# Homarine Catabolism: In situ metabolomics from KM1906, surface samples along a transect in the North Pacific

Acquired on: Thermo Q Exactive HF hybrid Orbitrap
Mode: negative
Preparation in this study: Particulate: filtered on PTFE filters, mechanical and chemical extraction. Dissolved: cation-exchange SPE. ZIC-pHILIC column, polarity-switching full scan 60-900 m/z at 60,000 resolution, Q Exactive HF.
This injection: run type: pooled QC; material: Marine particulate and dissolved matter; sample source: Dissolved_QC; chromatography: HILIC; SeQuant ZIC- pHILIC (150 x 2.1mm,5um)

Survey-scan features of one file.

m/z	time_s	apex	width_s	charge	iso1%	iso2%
104.024	1093	7.1e4	10	-	-	-
61.036	1093	5.8e4	17	-	-	-
135.067	1093	5.7e4	17	-	-	-
126.030	1093	5.5e4	6	-	-	-
176.046	1093	5.3e4	10	-	-	-
165.019	1093	5.1e4	13	-	-	-
93.017	1093	5.0e4	8	-	-	-
146.024	1093	4.1e4	15	-	-	-
204.989	1094	2.3e5	20	2	18	-
125.035	1094	1.7e5	37	-	-	-
94.004	1094	8.5e4	16	-	-	-
178.062	1094	6.9e4	7	-	-	-
141.030	1094	4.6e4	9	-	-	-
172.007	1095	6.0e4	10	-	-	-
87.019	1096	6.7e4	14	-	-	-
204.089	1097	7.2e4	24	-	-	-
210.079	1097	6.8e4	15	-	-	-
119.061	1097	6.6e4	10	-	-	-
257.925	1097	6.2e4	27	-	-	-
93.018	1097	5.4e4	7	-	-	-
320.896	1098	1.1e5	92	-	-	-
212.235	1100	1.7e5	27	-	-	-
143.071	1100	5.3e4	11	-	-	-
69.008	1101	1.5e5	7	-	-	-
201.078	1101	1.1e5	41	-	-	-
140.046	1101	1.1e5	20	-	-	-
110.043	1101	1.0e5	29	-	-	-
150.030	1101	9.9e4	29	-	-	-
98.035	1101	8.7e4	28	-	-	-
138.030	1101	8.3e4	29	-	-	-
164.082	1101	7.1e4	40	-	-	-
200.094	1101	7.0e4	18	-	-	-
384.805	1101	6.8e4	13	-	-	-
115.014	1101	6.2e4	6	-	-	-
335.903	1101	6.0e4	25	-	-	-
340.841	1102	2.9e5	12	-	-	-
362.823	1102	1.7e5	9	-	-	-
212.017	1102	7.5e4	5	-	-	-
135.035	1102	5.6e4	22	-	-	-
112.040	1104	5.7e4	9	-	-	-
151.062	1104	4.8e4	21	-	-	-
122.035	1105	2.7e5	6	-	-	-
61.998	1105	1.9e5	6	-	-	-
76.987	1105	9.8e4	9	-	-	-
234.921	1105	4.9e4	12	-	-	-
121.040	1106	1.7e5	21	-	-	-
186.078	1106	1.7e5	9	-	-	-
133.040	1106	1.0e5	14	-	-	-
228.089	1106	1.0e5	5	-	-	-
179.057	1106	7.7e4	32	-	-	-
183.067	1106	7.6e4	5	-	-	-
178.062	1106	6.9e4	10	-	-	-
89.013	1106	6.8e4	14	-	-	-
74.992	1106	6.6e4	5	-	-	-
158.047	1106	5.8e4	10	-	-	-
193.073	1106	5.4e4	11	-	-	-
129.030	1106	5.1e4	18	-	-	-
119.061	1106	5.1e4	9	-	-	-
109.941	1106	4.8e4	7	-	-	-
203.094	1106	4.5e4	13	-	-	-
147.030	1106	4.2e4	9	-	-	-
214.082	1106	2.7e5	7	-	-	-
140.977	1106	5.6e4	20	-	-	-
116.024	1107	1.2e5	10	-	-	-
96.008	1107	1.1e5	24	-	-	-
199.170	1107	8.5e4	58	-	-	-
174.067	1107	7.9e4	7	-	-	-
191.057	1107	7.6e4	29	-	-	-
158.944	1107	5.6e4	16	-	-	-
205.073	1107	4.8e4	9	-	-	-
298.914	1109	1.9e5	124	-	-	-
280.904	1109	5.0e4	14	-	-	-
195.939	1109	3.9e4	7	-	-	-
61.009	1110	5.0e4	9	-	-	-
108.039	1111	5.5e4	20	-	-	-
134.960	1111	4.8e4	8	-	-	-
61.001	1112	1.8e5	9	-	-	-
358.881	1112	1.2e5	69	-	-	-
380.863	1112	6.0e4	28	-	-	-
414.876	1112	5.1e4	15	-	-	-
165.078	1112	4.4e4	8	-	-	-
103.039	1112	3.6e4	9	-	-	-
172.007	1113	4.1e4	7	-	-	-
111.055	1114	2.1e5	8	-	-	-
93.008	1114	1.8e5	11	-	-	-
69.008	1114	1.3e5	6	-	-	-
111.019	1114	1.2e5	11	-	-	-
84.019	1114	1.2e5	6	-	-	-
72.008	1114	7.0e4	4	-	-	-
157.086	1114	3.2e4	6	-	-	-
313.932	1115	8.9e4	103	-	-	-
134.972	1116	1.7e5	52	-	-	-
74.992	1116	6.0e4	12	-	-	-
297.918	1117	4.8e4	27	-	-	-
200.945	1117	3.9e4	9	-	-	-
212.019	1118	8.9e4	15	-	-	-
420.856	1118	6.2e4	36	-	-	-
143.071	1118	5.4e4	9	-	-	-
498.832	1119	4.7e4	8	-	-	-
235.122	1120	6.2e4	12	-	-	-
